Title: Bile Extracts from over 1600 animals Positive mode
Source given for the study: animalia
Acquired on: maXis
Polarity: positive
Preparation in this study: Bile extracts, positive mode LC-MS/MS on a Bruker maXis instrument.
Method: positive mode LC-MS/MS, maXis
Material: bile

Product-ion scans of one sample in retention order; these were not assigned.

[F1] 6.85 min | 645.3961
STRONG: m/z 470.370, 469.358, 184.074
WEAK: m/z 645.393, 471.351, 470.287, 469.280, 267.137, 199.024, 125.004

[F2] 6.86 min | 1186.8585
STRONG: m/z 809.586, 808.582
WEAK: m/z 810.583, 809.503, 782.561, 750.520, 749.507, 625.519, 184.076, 146.978

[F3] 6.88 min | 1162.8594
STRONG: m/z 809.585, 808.581
WEAK: m/z 810.587, 783.571, 782.570, 750.492, 749.508, 625.522, 184.074, 146.981

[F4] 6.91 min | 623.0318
STRONG: m/z 623.033, 558.015, 540.006, 477.989, 393.969
WEAK: m/z 475.994, 455.983, 415.968, 413.978, 165.094

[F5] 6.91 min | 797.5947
STRONG: m/z 184.073
WEAK: m/z 787.603, 786.594, 783.579, 782.570, 750.510, 749.507, 625.518, 185.076, 146.983

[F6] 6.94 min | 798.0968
STRONG: m/z 184.073
WEAK: m/z 787.607, 786.596, 782.575, 750.509, 749.514, 625.522, 599.506, 185.077, 146.983

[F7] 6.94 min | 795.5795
STRONG: m/z 184.073
WEAK: m/z 787.607, 786.606, 782.561, 749.515, 723.492, 626.515, 625.513, 185.076, 146.983

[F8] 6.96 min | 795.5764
STRONG: m/z 184.074
WEAK: m/z 787.603, 786.603, 783.574, 782.560, 749.502, 723.501, 625.511, 185.076, 146.981

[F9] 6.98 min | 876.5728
STRONG: m/z 809.578, 808.586, 749.505, 625.513, 184.073, 146.981
WEAK: m/z 810.585, 750.516, 603.543, 185.077

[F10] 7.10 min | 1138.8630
STRONG: m/z 809.586, 808.584
WEAK: m/z 810.594, 809.474, 751.520, 750.506, 749.511, 626.514, 625.516, 146.982

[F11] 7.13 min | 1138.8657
STRONG: m/z 809.586, 808.583, 749.516
WEAK: m/z 810.589, 750.516, 626.529, 625.515, 603.532, 184.076, 146.983

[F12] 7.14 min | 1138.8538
STRONG: m/z 809.583, 808.583, 749.506
WEAK: m/z 810.581, 782.565, 750.518, 626.517, 625.512, 184.071, 146.982

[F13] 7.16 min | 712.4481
STRONG: m/z 653.390, 529.386, 184.073, 146.982
WEAK: m/z 654.376, 530.388, 530.336, 507.414, 507.378, 185.076

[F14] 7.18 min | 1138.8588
STRONG: m/z 809.587, 808.585, 749.510
WEAK: m/z 811.613, 810.587, 750.509, 626.518, 625.520, 184.074, 146.982

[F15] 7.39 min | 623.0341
STRONG: m/z 623.031, 558.009, 540.010, 477.990
WEAK: m/z 540.993, 475.990, 455.992, 413.969, 393.968, 331.954

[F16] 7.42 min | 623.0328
STRONG: m/z 623.030, 558.017, 540.006, 477.983, 455.985, 393.971
WEAK: m/z 475.988, 415.967, 331.954, 184.073

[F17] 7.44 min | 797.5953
STRONG: m/z 184.072
WEAK: m/z 787.605, 786.595, 783.568, 782.567, 749.508, 625.513, 599.495, 185.076, 146.980

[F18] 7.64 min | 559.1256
STRONG: m/z 559.132
WEAK: m/z 357.054, 184.073

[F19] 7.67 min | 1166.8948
STRONG: m/z 809.588, 808.583
WEAK: m/z 810.588, 751.516, 750.517, 749.511, 626.520, 625.516, 184.075, 146.981

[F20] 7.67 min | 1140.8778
STRONG: m/z 783.573, 782.567
WEAK: m/z 784.577, 781.552, 780.545, 724.498, 723.491, 600.497, 599.501, 146.982

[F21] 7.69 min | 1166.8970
STRONG: m/z 809.587, 808.583
WEAK: m/z 810.591, 782.563, 750.511, 749.509, 626.515, 625.518, 184.072, 146.983

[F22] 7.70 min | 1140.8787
STRONG: m/z 783.574, 782.569
WEAK: m/z 809.586, 808.587, 784.571, 782.456, 780.549, 723.494, 599.497, 146.984

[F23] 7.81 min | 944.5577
STRONG: m/z 809.587, 808.586, 749.508, 184.069, 146.981
WEAK: m/z 809.514, 808.485, 750.517, 625.508, 603.532

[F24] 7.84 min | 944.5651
STRONG: m/z 809.578, 808.577, 749.507, 625.513, 184.075, 146.983
WEAK: m/z 810.602, 750.519, 625.467, 603.524

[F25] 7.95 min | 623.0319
STRONG: m/z 623.029, 558.008, 540.001, 477.991, 455.982, 331.951
WEAK: m/z 541.003, 475.993, 415.970, 393.976

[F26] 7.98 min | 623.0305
STRONG: m/z 623.028, 558.016, 540.005, 477.987
WEAK: m/z 475.990, 455.984, 413.972, 393.969, 351.957, 331.951

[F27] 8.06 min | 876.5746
STRONG: m/z 809.591, 808.579, 750.512, 749.506, 626.525, 625.517, 184.075, 146.981
WEAK: m/z 810.591, 603.524

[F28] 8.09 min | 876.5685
STRONG: m/z 809.590, 808.582, 749.507, 626.514, 625.511, 603.538, 184.072, 146.981
WEAK: m/z 810.579, 750.519

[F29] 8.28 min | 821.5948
STRONG: m/z 808.583, 184.073
WEAK: m/z 809.586, 775.526, 761.470, 749.503, 651.538, 625.511, 185.073, 146.982

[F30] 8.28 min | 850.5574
STRONG: m/z 783.541, 782.561, 723.497, 599.496, 184.072, 146.981
WEAK: m/z 783.571, 781.539, 780.553, 597.458

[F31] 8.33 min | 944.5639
STRONG: m/z 809.569, 808.582, 749.512, 625.514, 184.071, 146.981
WEAK: m/z 750.514, 626.519, 604.535, 603.538

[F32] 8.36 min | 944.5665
STRONG: m/z 809.590, 808.583, 749.513, 625.506, 146.983
WEAK: m/z 810.591, 750.516, 626.520, 603.530, 184.070

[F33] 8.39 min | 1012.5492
STRONG: m/z 809.603, 809.562, 808.578, 749.501
WEAK: m/z 810.588, 750.514, 626.507, 625.514, 184.075, 146.981

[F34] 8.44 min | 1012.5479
STRONG: m/z 809.586, 808.581, 749.506, 625.521
WEAK: m/z 810.589, 808.510, 750.504, 626.523, 184.079, 146.982

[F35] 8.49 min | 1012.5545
STRONG: m/z 809.595, 808.582
WEAK: m/z 877.556, 876.575, 834.583, 810.578, 808.445, 782.589, 749.517, 749.477

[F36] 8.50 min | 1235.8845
STRONG: m/z 809.589, 808.577
WEAK: m/z 835.609, 834.596, 814.565, 810.591, 809.504, 808.466, 782.563, 749.528

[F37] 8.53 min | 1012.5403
STRONG: m/z 809.574, 808.585, 749.511, 184.074, 146.982
WEAK: m/z 810.551, 809.497, 750.537, 625.523, 625.485

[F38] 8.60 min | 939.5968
STRONG: m/z 939.598
WEAK: m/z 937.600, 808.575, 749.498, 662.427, 625.514, 603.526, 184.072, 146.981, 146.945

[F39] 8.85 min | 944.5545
STRONG: m/z 809.584, 808.583, 749.514, 625.517, 146.984
WEAK: m/z 810.584, 750.502, 749.411, 626.519, 184.073

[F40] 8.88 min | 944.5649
STRONG: m/z 809.591, 808.592, 749.509, 625.510, 146.982
WEAK: m/z 810.597, 750.502, 626.524, 603.541, 184.072

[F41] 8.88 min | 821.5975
STRONG: m/z 184.074
WEAK: m/z 819.596, 818.597, 809.585, 808.586, 775.526, 759.537, 749.508, 185.076, 146.982

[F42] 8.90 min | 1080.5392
STRONG: m/z 809.591, 808.581
WEAK: m/z 810.568, 809.503, 782.564, 750.524, 749.502, 625.506, 184.071, 146.982

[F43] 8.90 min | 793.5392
STRONG: m/z 184.072, 146.982
WEAK: m/z 737.496, 725.571, 666.482, 625.514, 613.516, 591.522, 542.488, 185.079

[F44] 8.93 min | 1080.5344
STRONG: m/z 809.576, 808.580, 749.505
WEAK: m/z 876.562, 810.585, 782.552, 626.501, 625.503, 184.074, 146.980

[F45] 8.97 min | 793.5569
STRONG: m/z 184.074, 146.980
WEAK: m/z 737.518, 725.560, 666.478, 613.517, 591.533, 542.495, 186.081, 185.081

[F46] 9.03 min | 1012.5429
STRONG: m/z 809.586, 808.583, 808.498, 749.510
WEAK: m/z 810.593, 809.536, 809.476, 750.495, 625.507, 146.981

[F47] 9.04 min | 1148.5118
STRONG: m/z 809.566, 808.581, 808.505, 184.074
WEAK: m/z 809.508, 782.550, 749.520, 749.477, 725.550, 146.983

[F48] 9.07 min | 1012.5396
STRONG: m/z 876.565, 809.582, 808.581, 808.497
WEAK: m/z 878.583, 877.574, 876.513, 810.593, 810.555, 808.427

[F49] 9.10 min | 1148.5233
STRONG: m/z 809.589, 808.582, 808.469
WEAK: m/z 810.604, 809.503, 809.461, 749.515, 725.541, 626.510, 184.068

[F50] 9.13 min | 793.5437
STRONG: m/z 184.073, 146.982
WEAK: m/z 737.512, 725.549, 666.483, 625.519, 613.506, 591.537, 542.492, 542.442

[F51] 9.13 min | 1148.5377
STRONG: m/z 809.588, 808.578, 808.499, 184.075
WEAK: m/z 834.595, 810.596, 809.498, 808.374, 749.507, 725.569

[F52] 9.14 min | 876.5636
STRONG: m/z 809.591, 809.498, 808.587, 808.495, 750.507, 749.504, 626.511, 625.515, 146.981
WEAK: m/z 604.536

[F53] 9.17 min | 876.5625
STRONG: m/z 809.582, 809.496, 808.587, 808.495, 749.504, 625.511, 146.982
WEAK: m/z 808.429, 750.495, 626.509

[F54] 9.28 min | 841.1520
STRONG: m/z 841.156, 184.073
WEAK: m/z 712.447, 659.506, 653.366, 529.379, 430.918, 226.946, 200.943, 146.984

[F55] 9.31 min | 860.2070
STRONG: m/z 858.206, 857.208, 856.208
WEAK: m/z 860.198, 856.073, 146.984

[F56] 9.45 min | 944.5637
STRONG: m/z 809.592, 809.519, 808.589, 808.487, 749.513, 625.515, 146.984
WEAK: m/z 750.496, 749.417, 226.944

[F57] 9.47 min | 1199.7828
STRONG: m/z 1199.783
WEAK: m/z 1197.751, 1197.630, 928.499, 835.612, 809.590, 808.583, 808.445, 802.465, 420.895

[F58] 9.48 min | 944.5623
STRONG: m/z 809.587, 808.589, 808.486, 749.507, 625.509, 146.984
WEAK: m/z 810.587, 809.492, 750.513, 603.541

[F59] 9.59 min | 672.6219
STRONG: m/z 672.623
WEAK: m/z 472.012, 387.328, 312.289, 265.964, 226.936, 216.917, 200.956, 158.967, 134.988

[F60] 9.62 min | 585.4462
STRONG: m/z 585.451
WEAK: m/z 530.391, 529.383, 333.251, 243.952, 226.948, 200.947, 175.006, 158.889, 135.005

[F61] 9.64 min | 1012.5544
STRONG: m/z 808.586, 749.517, 625.514, 226.952, 146.985
WEAK: m/z 809.594, 809.496, 750.509, 749.436, 362.919

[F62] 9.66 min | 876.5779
STRONG: m/z 809.591, 809.514, 808.589, 808.509, 749.489, 626.517, 625.515, 603.542, 146.982
WEAK: m/z 750.511

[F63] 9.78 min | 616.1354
STRONG: m/z 616.138
WEAK: m/z 421.990, 358.071, 357.065, 301.060, 287.009, 285.010, 241.100, 226.951, 218.924

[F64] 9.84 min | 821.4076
STRONG: m/z 686.436, 685.435
WEAK: m/z 752.508, 703.457, 687.437, 685.292, 547.465, 226.951, 184.074, 146.976

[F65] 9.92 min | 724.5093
STRONG: m/z 686.442, 685.434
WEAK: m/z 687.445, 589.536, 588.531

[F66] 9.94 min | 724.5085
STRONG: m/z 686.436, 685.434
WEAK: m/z 687.443, 685.265, 666.487, 589.543, 588.528, 542.489

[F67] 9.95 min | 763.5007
STRONG: m/z 184.073
WEAK: m/z 623.505, 622.484, 621.485, 226.949, 216.920, 164.010, 163.990, 158.964, 120.963

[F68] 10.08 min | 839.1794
STRONG: m/z 839.177, 362.924, 226.951
WEAK: m/z 776.532, 652.561, 430.910, 294.934, 184.074, 146.981, 135.005

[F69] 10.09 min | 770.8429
STRONG: m/z 226.950, 184.072
WEAK: m/z 362.924, 298.021, 294.944, 270.981, 216.922, 181.082, 166.137, 158.964

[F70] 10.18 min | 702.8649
STRONG: m/z 226.949, 184.072, 158.964
WEAK: m/z 635.543, 362.929, 294.942, 227.961, 226.889, 200.953, 184.032

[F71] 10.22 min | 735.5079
STRONG: m/z 668.518, 667.523, 226.951, 184.070
WEAK: m/z 669.536, 668.431, 270.975, 200.953, 185.077, 158.961

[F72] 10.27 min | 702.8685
STRONG: m/z 226.952, 184.075, 158.966
WEAK: m/z 701.163, 631.529, 430.917, 333.237, 294.927, 185.078, 184.125

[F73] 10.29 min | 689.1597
STRONG: m/z 689.159
WEAK: m/z 686.435, 685.437, 361.024, 360.022, 359.028, 241.090, 239.097, 226.951, 225.045

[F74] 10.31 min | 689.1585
STRONG: m/z 689.162
WEAK: m/z 687.448, 686.441, 685.435, 431.074, 361.026, 360.023, 301.065, 226.958, 216.922

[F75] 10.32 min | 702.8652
STRONG: m/z 226.951, 184.072
WEAK: m/z 430.944, 362.927, 294.940, 227.955, 200.949, 185.080, 158.965, 125.984

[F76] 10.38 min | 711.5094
STRONG: m/z 644.527, 643.527
WEAK: m/z 709.603, 645.529, 437.022, 236.096, 226.955, 200.944, 158.960, 120.947

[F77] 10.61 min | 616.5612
STRONG: m/z 616.558
WEAK: m/z 284.951, 264.266, 256.951, 236.238, 226.948, 218.918, 216.922, 200.947, 158.966

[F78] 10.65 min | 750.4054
STRONG: m/z 711.380, 710.384, 709.379
WEAK: m/z 712.386, 709.252, 693.430, 616.564, 569.455, 226.950, 146.982

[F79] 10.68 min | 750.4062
STRONG: m/z 711.362, 710.387, 709.377, 146.983
WEAK: m/z 712.370, 616.538, 569.463, 547.474, 270.982, 226.950

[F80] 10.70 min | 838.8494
STRONG: m/z 226.951
WEAK: m/z 836.655, 652.531, 430.915, 362.926, 294.936, 227.961, 184.079, 158.966, 146.981

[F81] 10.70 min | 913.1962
STRONG: m/z 913.189, 226.950
WEAK: m/z 778.535, 723.502, 595.467, 430.909, 283.023, 200.951, 158.964, 146.984

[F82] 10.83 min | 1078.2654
STRONG: m/z 1078.265, 808.577
WEAK: m/z 809.586, 802.529, 749.494, 702.867, 625.516, 362.917, 226.949, 146.982

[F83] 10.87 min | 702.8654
STRONG: m/z 226.951, 158.963
WEAK: m/z 430.915, 362.927, 294.932, 228.953, 227.949, 185.083, 184.076, 184.046

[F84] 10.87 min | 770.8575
STRONG: m/z 226.951
WEAK: m/z 727.496, 430.904, 362.924, 294.939, 227.954, 226.890, 184.073, 158.963, 146.985

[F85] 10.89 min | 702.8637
STRONG: m/z 226.949
WEAK: m/z 430.914, 362.929, 362.870, 294.937, 227.955, 184.074, 158.963

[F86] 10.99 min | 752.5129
STRONG: m/z 184.071, 146.982
WEAK: m/z 711.341, 710.389, 709.396, 693.447, 570.455, 569.453, 547.467, 226.947

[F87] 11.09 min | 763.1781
STRONG: m/z 763.180, 184.071
WEAK: m/z 621.489, 301.057, 300.062, 299.056, 239.093, 226.949, 216.924, 164.008

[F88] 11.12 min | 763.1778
STRONG: m/z 763.176, 184.072
WEAK: m/z 621.487, 301.060, 300.059, 299.060, 226.950, 218.920, 167.058, 164.007

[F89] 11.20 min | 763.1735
STRONG: m/z 763.175, 226.948, 184.074
WEAK: m/z 719.464, 625.506, 621.478, 216.914, 200.953, 164.009, 158.966

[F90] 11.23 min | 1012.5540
STRONG: m/z 809.582, 808.583, 226.951
WEAK: m/z 810.575, 810.499, 749.500, 362.922, 336.918, 158.954, 146.983

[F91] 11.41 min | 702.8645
STRONG: m/z 226.952
WEAK: m/z 430.906, 362.928, 295.918, 294.941, 228.963, 227.951, 184.072, 158.965

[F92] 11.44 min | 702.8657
STRONG: m/z 226.951
WEAK: m/z 362.928, 294.941, 228.955, 227.957, 185.078, 184.072, 158.964

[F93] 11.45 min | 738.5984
STRONG: m/z 671.615, 670.607
WEAK: m/z 672.622, 671.450, 599.495, 313.268, 270.977, 226.946, 200.953, 158.967

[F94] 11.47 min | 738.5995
STRONG: m/z 671.614, 670.609
WEAK: m/z 672.615, 672.522, 670.422, 313.261, 226.949, 158.962

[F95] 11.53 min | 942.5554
STRONG: m/z 226.948, 158.964
WEAK: m/z 809.580, 809.523, 808.583, 749.504, 670.601, 625.514, 294.932, 146.981

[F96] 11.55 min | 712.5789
STRONG: m/z 645.588, 644.592
WEAK: m/z 646.609, 646.513, 644.460, 420.373, 270.986, 226.946, 158.964, 158.944

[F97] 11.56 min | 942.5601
STRONG: m/z 226.950
WEAK: m/z 809.582, 808.575, 749.517, 670.606, 625.518, 362.917, 294.942, 158.963, 146.983

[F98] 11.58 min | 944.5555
STRONG: m/z 808.580, 226.953, 158.966
WEAK: m/z 809.578, 809.526, 808.524, 750.522, 749.517, 625.508, 146.980

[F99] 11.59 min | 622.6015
STRONG: m/z 265.269, 264.267
WEAK: m/z 540.004, 477.989, 475.982, 415.955, 282.270, 252.260, 236.236, 226.946

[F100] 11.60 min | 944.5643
STRONG: m/z 808.581, 226.950, 158.965, 146.981
WEAK: m/z 809.585, 750.517, 670.610, 625.526, 603.530, 294.941

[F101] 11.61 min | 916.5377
STRONG: m/z 226.953, 158.962, 146.983
WEAK: m/z 779.542, 778.515, 778.456, 720.467, 644.598, 595.453, 294.949

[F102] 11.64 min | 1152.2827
STRONG: m/z 1152.284, 809.590, 808.588, 226.951
WEAK: m/z 810.584, 778.529, 723.445, 474.930, 406.950, 294.929

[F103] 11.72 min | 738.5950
STRONG: m/z 671.617, 670.612, 226.949
WEAK: m/z 672.598, 671.514, 670.474, 227.954, 226.900, 158.962, 146.981

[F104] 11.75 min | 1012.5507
STRONG: m/z 809.573, 808.561, 362.923, 226.950
WEAK: m/z 810.515, 810.443, 749.520, 430.904, 158.963, 146.982

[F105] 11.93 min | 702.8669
STRONG: m/z 226.950, 158.965
WEAK: m/z 430.916, 362.921, 294.941, 226.846, 184.072, 162.051

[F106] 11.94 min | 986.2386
STRONG: m/z 986.239, 779.549, 778.536, 226.950
WEAK: m/z 784.499, 780.547, 779.499, 362.908, 300.055, 146.986

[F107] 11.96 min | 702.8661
STRONG: m/z 226.952, 158.964
WEAK: m/z 700.643, 498.893, 362.926, 294.941, 228.961, 184.072

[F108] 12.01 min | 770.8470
STRONG: m/z 226.951
WEAK: m/z 498.894, 430.910, 362.922, 294.941, 227.956, 227.928, 226.881, 184.070, 158.963

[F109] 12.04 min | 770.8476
STRONG: m/z 226.949
WEAK: m/z 626.494, 430.912, 362.928, 294.934, 227.956, 226.885, 184.070, 158.963, 146.986

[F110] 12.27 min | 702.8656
STRONG: m/z 226.951, 184.073
WEAK: m/z 430.912, 362.925, 294.938, 227.957, 185.078, 158.964

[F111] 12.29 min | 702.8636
STRONG: m/z 226.950, 184.072
WEAK: m/z 430.908, 362.923, 294.939, 227.957, 200.953, 185.082, 158.965

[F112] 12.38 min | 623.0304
STRONG: m/z 623.026, 558.018, 540.008, 477.992
WEAK: m/z 541.010, 475.994, 455.989, 415.968, 393.977, 331.956

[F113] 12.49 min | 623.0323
STRONG: m/z 623.031, 558.019, 540.005, 477.988, 475.994, 455.983, 393.973
WEAK: m/z 541.002, 415.968, 413.980

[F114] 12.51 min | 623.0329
STRONG: m/z 623.036, 558.016, 540.006, 477.991, 393.971
WEAK: m/z 541.005, 475.993, 455.988, 415.973, 413.970

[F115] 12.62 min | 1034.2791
STRONG: m/z 414.262, 413.263
WEAK: m/z 738.351, 720.419, 644.016, 622.035, 415.264, 414.187, 301.119, 116.136

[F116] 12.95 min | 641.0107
STRONG: m/z 622.030, 603.031, 602.021, 527.839, 520.425, 249.102

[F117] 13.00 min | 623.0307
STRONG: m/z 623.031, 558.013, 540.005, 477.989
WEAK: m/z 541.004, 475.993, 455.987, 415.971, 413.977, 393.967

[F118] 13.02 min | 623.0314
STRONG: m/z 623.034, 558.017, 540.005, 477.991
WEAK: m/z 475.993, 455.986, 415.970, 413.977, 393.969, 331.953
